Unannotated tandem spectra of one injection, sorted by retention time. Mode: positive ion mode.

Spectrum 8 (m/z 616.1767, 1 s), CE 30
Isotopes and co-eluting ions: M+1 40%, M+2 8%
#peak_mz	I
616.172	100
557.162	58
105.107	34
66.008	26

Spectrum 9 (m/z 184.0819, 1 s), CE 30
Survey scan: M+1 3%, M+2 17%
#peak_mz	I
119.019	100
142.035	60
137.030	29
132.976	27
78.050	27

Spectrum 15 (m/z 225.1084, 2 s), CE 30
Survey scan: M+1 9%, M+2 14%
#peak_mz	I
142.035	100
119.019	60
137.029	30
160.046	30
161.066	27
179.076	21
101.009	14
124.025	10
102.921	8
93.120	7
68.067	7
76.038	6
72.103	6

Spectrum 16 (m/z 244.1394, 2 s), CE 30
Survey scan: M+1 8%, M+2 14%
#peak_mz	I
119.019	100
161.066	93
142.035	62
179.076	61
137.030	40
101.009	23
160.045	15
179.040	11
189.176	8
224.222	7

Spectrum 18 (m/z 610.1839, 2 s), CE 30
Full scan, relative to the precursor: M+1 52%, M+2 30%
#peak_mz	I
355.068	100
546.408	66
290.188	61
233.290	59
228.032	50
69.011	48

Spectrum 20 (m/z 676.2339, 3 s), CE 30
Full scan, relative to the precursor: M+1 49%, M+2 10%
#peak_mz	I
616.174	100
557.165	54
486.915	23
318.065	23
536.066	22
325.032	22
127.030	19
307.362	19

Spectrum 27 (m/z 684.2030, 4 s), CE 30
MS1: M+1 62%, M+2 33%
#peak_mz	I
359.027	100
294.305	66
145.021	60
111.106	60
386.264	59
87.933	51

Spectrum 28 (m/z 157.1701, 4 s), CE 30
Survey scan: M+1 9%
#peak_mz	I
157.170	100
91.553	16
123.265	10
146.618	10
141.612	10
68.317	10
64.458	8
50.387	7

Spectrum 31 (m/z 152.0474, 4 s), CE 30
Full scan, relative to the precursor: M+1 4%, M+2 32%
#peak_mz	I
152.047	100
59.074	22
58.066	12
134.060	4
59.077	4

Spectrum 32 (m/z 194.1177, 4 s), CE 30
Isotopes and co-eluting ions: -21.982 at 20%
#peak_mz	I
194.118	100
135.044	38
58.066	14
152.108	6
107.902	5

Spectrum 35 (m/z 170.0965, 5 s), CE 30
#peak_mz	I
170.097	100
83.025	13

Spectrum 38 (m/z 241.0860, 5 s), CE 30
#peak_mz	I
98.976	100
116.986	57
134.996	26
158.012	17
220.170	11
166.962	10
71.963	10
97.983	9
69.968	8

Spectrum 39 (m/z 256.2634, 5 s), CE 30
#peak_mz	I
256.263	100
93.090	35
202.158	32

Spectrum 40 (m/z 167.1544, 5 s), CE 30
#peak_mz	I
167.154	100
149.024	18
107.086	11
81.997	10
79.951	9
66.050	8

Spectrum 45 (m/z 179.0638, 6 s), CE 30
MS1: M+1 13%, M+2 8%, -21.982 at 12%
#peak_mz	I
179.064	100
91.553	10
90.564	10
85.213	10
67.641	9
79.906	9
58.805	8

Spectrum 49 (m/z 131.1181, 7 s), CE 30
#peak_mz	I
131.118	100
74.097	6
63.016	6
112.907	6
58.074	5

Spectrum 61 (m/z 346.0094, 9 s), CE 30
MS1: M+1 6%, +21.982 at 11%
#peak_mz	I
91.554	100
313.188	59
122.679	57
116.051	56
71.945	52
96.468	52
61.707	46

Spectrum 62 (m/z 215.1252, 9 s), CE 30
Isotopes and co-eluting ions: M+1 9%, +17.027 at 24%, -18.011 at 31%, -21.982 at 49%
#peak_mz	I
215.126	100
98.911	35
68.985	34
50.965	29
67.082	26

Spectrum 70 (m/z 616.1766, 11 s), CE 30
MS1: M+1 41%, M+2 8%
#peak_mz	I
616.174	100
557.163	47
91.554	34
124.220	28
101.160	26
95.813	25
72.676	24
213.728	23
132.541	22
73.540	22
118.541	22
51.630	17

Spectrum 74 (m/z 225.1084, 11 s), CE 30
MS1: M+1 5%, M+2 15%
#peak_mz	I
142.035	100
119.019	66
160.046	38
161.066	36
179.076	33
137.030	30
101.009	15
124.024	9
184.082	5
113.074	4
126.931	4
83.971	4
95.112	4
146.996	4
51.981	3

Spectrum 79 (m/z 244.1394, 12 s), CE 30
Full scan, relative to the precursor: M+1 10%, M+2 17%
#peak_mz	I
119.019	100
161.066	81
179.077	67
142.035	52
137.030	43
101.009	32
160.045	29
124.025	12
147.145	7
98.001	7

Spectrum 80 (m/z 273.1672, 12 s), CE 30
#peak_mz	I
273.166	100
97.030	57
218.265	50
54.079	40
72.988	39

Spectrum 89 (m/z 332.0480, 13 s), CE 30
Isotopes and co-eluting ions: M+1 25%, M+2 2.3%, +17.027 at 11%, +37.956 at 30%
#peak_mz	I
288.058	100
159.028	84
244.068	80
306.068	55
226.059	49
270.047	34
315.069	25
203.026	23
243.066	17
225.054	14
262.080	12
200.080	12
314.057	12
278.075	11
250.807	10
265.079	10
285.331	9

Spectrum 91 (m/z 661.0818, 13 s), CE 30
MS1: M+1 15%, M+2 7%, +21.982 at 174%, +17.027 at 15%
#peak_mz	I
661.076	100
354.026	69
353.025	67
112.896	51
528.044	28
412.963	27
444.911	23
470.924	23
368.999	21
424.327	20
444.404	19
589.358	19
279.742	18
153.115	18
361.017	18
142.812	17
65.987	16

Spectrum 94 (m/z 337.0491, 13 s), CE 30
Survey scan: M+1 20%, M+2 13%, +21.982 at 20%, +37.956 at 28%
#peak_mz	I
337.049	100
265.064	35
309.054	16
283.075	8
277.028	6
247.054	5
293.059	4
223.090	2
251.049	2
291.044	2
112.896	1
319.038	1
221.074	1
207.059	1
168.012	1
295.039	1
265.094	1
253.066	1
235.018	1
150.001	1
114.893	1

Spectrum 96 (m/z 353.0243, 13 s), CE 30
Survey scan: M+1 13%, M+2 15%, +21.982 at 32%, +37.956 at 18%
#peak_mz	I
353.024	100
281.038	16
325.029	10
309.037	6
265.047	3
299.050	3
263.029	2
293.003	2
307.018	2
96.958	2
165.979	1
114.894	1
267.027	1
283.057	1
183.989	1
208.014	1
327.045	1
197.213	1
148.178	1
247.039	1
330.322	1
194.994	1

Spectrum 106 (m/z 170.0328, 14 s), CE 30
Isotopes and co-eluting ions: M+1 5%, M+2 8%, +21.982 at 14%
#peak_mz	I
152.022	100
170.033	54
124.087	26
153.034	3
109.096	3

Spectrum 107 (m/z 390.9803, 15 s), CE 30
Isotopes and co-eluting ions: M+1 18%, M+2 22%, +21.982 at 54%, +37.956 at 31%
#peak_mz	I
390.980	100
112.896	48
149.023	21
287.055	15
331.044	13
305.065	9
243.065	9
114.894	8
212.851	5
261.075	4
136.940	4
372.967	4
196.878	4
225.055	3
167.034	3
199.256	3
71.086	3
269.045	3
57.071	2
198.877	2
183.886	2

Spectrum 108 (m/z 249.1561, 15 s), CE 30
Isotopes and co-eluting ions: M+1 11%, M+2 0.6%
#peak_mz	I
118.087	100
114.894	17
112.896	8
132.077	6
116.891	3
249.155	1
166.951	1

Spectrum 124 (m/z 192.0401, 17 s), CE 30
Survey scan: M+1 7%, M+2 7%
#peak_mz	I
192.040	100
149.993	43
86.097	41
174.149	24
94.930	21
150.977	11
102.968	10
64.047	9

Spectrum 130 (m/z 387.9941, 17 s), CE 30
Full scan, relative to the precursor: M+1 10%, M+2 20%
#peak_mz	I
208.014	100
207.989	13
192.040	9
136.940	7
191.982	5
192.014	5
176.875	4
129.055	4
94.930	3
165.968	2
313.258	2
147.065	2

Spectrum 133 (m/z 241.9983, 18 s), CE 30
#peak_mz	I
241.998	100
84.084	17
70.042	17

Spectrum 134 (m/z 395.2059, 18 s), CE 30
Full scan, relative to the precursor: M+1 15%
#peak_mz	I
395.205	100
336.131	38
114.893	29
116.891	28
214.850	20
212.851	18
148.183	10
231.784	9
118.022	9
67.914	8

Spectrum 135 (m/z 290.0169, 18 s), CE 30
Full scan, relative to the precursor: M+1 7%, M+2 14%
#peak_mz	I
208.014	100
192.040	32
192.015	22
207.989	21
165.967	13
191.983	7
94.930	7
109.917	7
203.955	6
162.013	6
112.058	5

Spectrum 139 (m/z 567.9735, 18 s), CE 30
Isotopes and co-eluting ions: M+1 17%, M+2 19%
#peak_mz	I
208.014	100
207.989	20
136.940	19
176.875	12
192.039	12
192.015	8
359.773	7
160.902	7
410.497	6
358.267	6
68.912	6
92.114	5

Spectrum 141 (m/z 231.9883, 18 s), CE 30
#peak_mz	I
231.988	100
191.076	48
191.008	35
127.149	32
78.956	28

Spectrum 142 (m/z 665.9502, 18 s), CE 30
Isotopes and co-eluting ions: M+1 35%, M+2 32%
#peak_mz	I
208.013	100
136.940	42
176.875	24
207.991	16
237.274	10
104.920	9
420.692	9
208.962	8
59.982	7

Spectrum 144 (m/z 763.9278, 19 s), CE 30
#peak_mz	I
208.014	100
136.940	78
176.876	37
185.790	31
112.896	30
284.784	30
393.375	29
218.945	27
180.222	23
66.058	21

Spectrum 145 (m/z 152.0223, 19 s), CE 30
#peak_mz	I
81.955	100
106.898	98

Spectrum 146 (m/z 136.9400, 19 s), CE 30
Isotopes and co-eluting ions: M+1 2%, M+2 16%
#peak_mz	I
91.552	100
121.765	33
88.437	32
103.752	31
62.914	29
100.333	29
103.417	27
69.705	26
64.801	26
54.546	25
52.320	21

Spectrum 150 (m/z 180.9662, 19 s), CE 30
#peak_mz	I
94.930	100
120.967	8
79.995	4

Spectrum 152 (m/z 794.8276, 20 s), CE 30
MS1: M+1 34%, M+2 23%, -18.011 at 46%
#peak_mz	I
136.940	100
236.916	41
138.938	31
176.875	29
234.918	23
220.941	17
218.943	16
112.896	14
660.465	14
160.901	13
263.892	12
737.881	11
529.132	11
76.922	10
69.906	8

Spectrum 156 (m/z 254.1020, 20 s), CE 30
#peak_mz	I
194.080	100
91.553	67
217.439	46
228.335	39
104.848	30

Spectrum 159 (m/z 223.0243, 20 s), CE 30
#peak_mz	I
223.025	100
140.937	40
52.991	28

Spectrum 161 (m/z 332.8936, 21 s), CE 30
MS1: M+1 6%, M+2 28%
#peak_mz	I
136.940	100

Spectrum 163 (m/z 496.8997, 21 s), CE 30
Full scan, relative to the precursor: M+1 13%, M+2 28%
#peak_mz	I
136.940	100
218.943	16
234.917	8

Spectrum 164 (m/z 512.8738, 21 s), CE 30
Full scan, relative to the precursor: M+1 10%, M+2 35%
#peak_mz	I
136.940	100
234.917	15
218.943	14
316.921	1
176.875	1

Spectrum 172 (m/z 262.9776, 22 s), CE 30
#peak_mz	I
98.919	100
180.904	51
161.066	42
179.077	31
132.048	23
93.926	23
119.019	23
99.962	22
68.056	21
73.016	21

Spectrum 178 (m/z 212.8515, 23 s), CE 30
#peak_mz	I
212.852	100
114.893	11
160.853	2
88.076	2

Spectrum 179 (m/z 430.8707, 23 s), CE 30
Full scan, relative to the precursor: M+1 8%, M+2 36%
#peak_mz	I
136.940	100
234.917	9
234.835	4
250.809	3
185.081	2
249.864	2
160.188	2
250.832	2

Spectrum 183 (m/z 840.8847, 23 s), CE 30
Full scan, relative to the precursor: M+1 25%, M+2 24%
#peak_mz	I
136.940	100
218.942	35
654.160	31
300.948	30
277.059	24
181.115	23
83.092	22
72.939	20
61.051	17

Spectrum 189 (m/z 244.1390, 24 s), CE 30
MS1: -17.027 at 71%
#peak_mz	I
119.019	100
161.066	86
179.076	69
142.035	50
137.030	43
101.009	31
160.045	20
124.024	10
188.919	10
205.126	10
118.958	9

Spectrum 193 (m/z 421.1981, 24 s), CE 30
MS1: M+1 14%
#peak_mz	I
91.553	100
161.376	39
338.287	36
176.316	34
83.214	33
210.007	32
107.795	32
262.467	30
70.222	30
53.851	29
93.767	28
58.240	26

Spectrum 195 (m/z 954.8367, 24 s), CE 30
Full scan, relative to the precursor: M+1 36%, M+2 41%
#peak_mz	I
136.940	100
510.116	35
234.918	33
166.864	31
96.024	29
71.957	26

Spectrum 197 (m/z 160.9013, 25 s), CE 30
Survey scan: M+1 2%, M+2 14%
#peak_mz	I
160.901	100
78.956	3
84.082	3
51.042	3
114.963	3

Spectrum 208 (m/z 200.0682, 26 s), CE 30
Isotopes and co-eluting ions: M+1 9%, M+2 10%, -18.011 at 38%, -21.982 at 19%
#peak_mz	I
140.995	100
93.098	48
154.158	45
61.976	41
65.886	40

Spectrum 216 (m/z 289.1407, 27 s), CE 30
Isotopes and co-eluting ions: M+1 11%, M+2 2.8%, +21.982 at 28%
#peak_mz	I
289.140	100
79.039	54
187.000	54
65.056	42
57.040	39

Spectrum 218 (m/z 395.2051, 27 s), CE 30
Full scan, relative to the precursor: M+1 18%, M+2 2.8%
#peak_mz	I
395.205	100
292.091	38
126.936	37
102.054	31

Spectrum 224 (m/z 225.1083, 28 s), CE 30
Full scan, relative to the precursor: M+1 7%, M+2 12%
#peak_mz	I
142.035	100
119.019	56
160.046	39
161.066	33
179.077	30
137.030	24
101.009	14
124.024	8
184.082	4
178.790	3
56.051	2

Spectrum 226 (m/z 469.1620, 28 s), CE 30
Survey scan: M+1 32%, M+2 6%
#peak_mz	I
91.554	100
395.283	55
141.731	50
84.638	48
110.655	46
53.803	46
54.423	43
88.099	43
70.499	42

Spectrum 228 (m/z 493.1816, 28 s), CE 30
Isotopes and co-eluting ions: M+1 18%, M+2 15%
#peak_mz	I
395.203	100
148.889	56
270.313	56
123.150	50

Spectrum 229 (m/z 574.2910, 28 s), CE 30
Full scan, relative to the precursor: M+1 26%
#peak_mz	I
104.107	100
156.881	43
239.242	43
208.848	42
65.007	37

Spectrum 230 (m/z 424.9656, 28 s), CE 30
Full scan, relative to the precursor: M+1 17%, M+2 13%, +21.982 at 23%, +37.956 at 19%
#peak_mz	I
418.660	100
280.722	98
381.364	97
110.064	87
197.239	86
130.845	85

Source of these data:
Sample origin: Homo sapiens
MS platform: Thermo Q Exactive Orbitrap
Sample: extract: methanol; clinical group: maple syrup urine disease; method: reversed-phase C18, positive mode; material: whole blood; chromatography: Reversed phase; Phenomenex Kinetex C18 (30 x 2.1mm,1.7um); disease state: MSUD
Project: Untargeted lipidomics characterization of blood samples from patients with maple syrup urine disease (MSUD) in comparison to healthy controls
